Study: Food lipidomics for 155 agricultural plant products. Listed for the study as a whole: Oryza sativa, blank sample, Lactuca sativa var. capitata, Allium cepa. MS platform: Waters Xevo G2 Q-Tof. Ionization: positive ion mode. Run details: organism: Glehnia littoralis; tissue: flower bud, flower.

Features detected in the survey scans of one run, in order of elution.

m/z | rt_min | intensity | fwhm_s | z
1046.931 | 9.08 | 4.0e2 | 16 | -
906.473 | 9.11 | 7.1e2 | 15 | -
1058.932 | 9.11 | 5.2e2 | 12 | -
606.550 | 9.11 | 3.5e2 | 9 | -
902.159 | 9.14 | 1.4e3 | 12 | -
982.873 | 9.14 | 1.1e3 | 20 | 1
864.816 | 9.14 | 5.9e2 | 19 | -
967.856 | 9.14 | 3.4e2 | 17 | -
1200.062 | 9.14 | 2.8e2 | 12 | -
1048.694 | 9.14 | 2.5e2 | 23 | -
986.894 | 9.17 | 6.6e2 | 19 | -
924.748 | 9.17 | 6.3e2 | 12 | -
1172.033 | 9.17 | 6.0e2 | 12 | -
183.147 | 9.17 | 3.9e2 | 16 | -
714.500 | 9.20 | 1.0e3 | 12 | 1
1004.889 | 9.20 | 7.9e2 | 25 | 1
976.824 | 9.20 | 7.5e2 | 10 | -
1197.076 | 9.24 | 9.5e2 | 11 | -
575.492 | 9.24 | 8.6e2 | 14 | -
1016.883 | 9.24 | 4.1e2 | 18 | -
896.779 | 9.27 | 6.1e2 | 10 | -
129.103 | 9.27 | 3.6e2 | 30 | -
391.284 | 9.31 | 1.4e3 | 11 | -
996.887 | 9.31 | 7.4e2 | 12 | 1
190.962 | 9.31 | 5.4e2 | 16 | -
994.905 | 9.35 | 1.3e3 | 14 | -
718.539 | 9.35 | 9.5e2 | 18 | -
111.093 | 9.35 | 8.9e2 | 29 | -
949.858 | 9.35 | 8.1e2 | 20 | -
692.517 | 9.35 | 7.5e2 | 25 | -
1033.913 | 9.35 | 4.6e2 | 13 | -
577.516 | 9.35 | 3.3e2 | 11 | -
941.838 | 9.35 | 2.8e2 | 9 | -
899.760 | 9.38 | 1.1e3 | 12 | -
962.866 | 9.38 | 7.7e2 | 20 | -
171.152 | 9.38 | 3.9e2 | 27 | -
1173.035 | 9.42 | 1.6e3 | 9 | -
871.578 | 9.42 | 4.0e2 | 11 | -
1009.871 | 9.42 | 3.4e2 | 17 | -
1022.940 | 9.45 | 9.0e2 | 11 | -
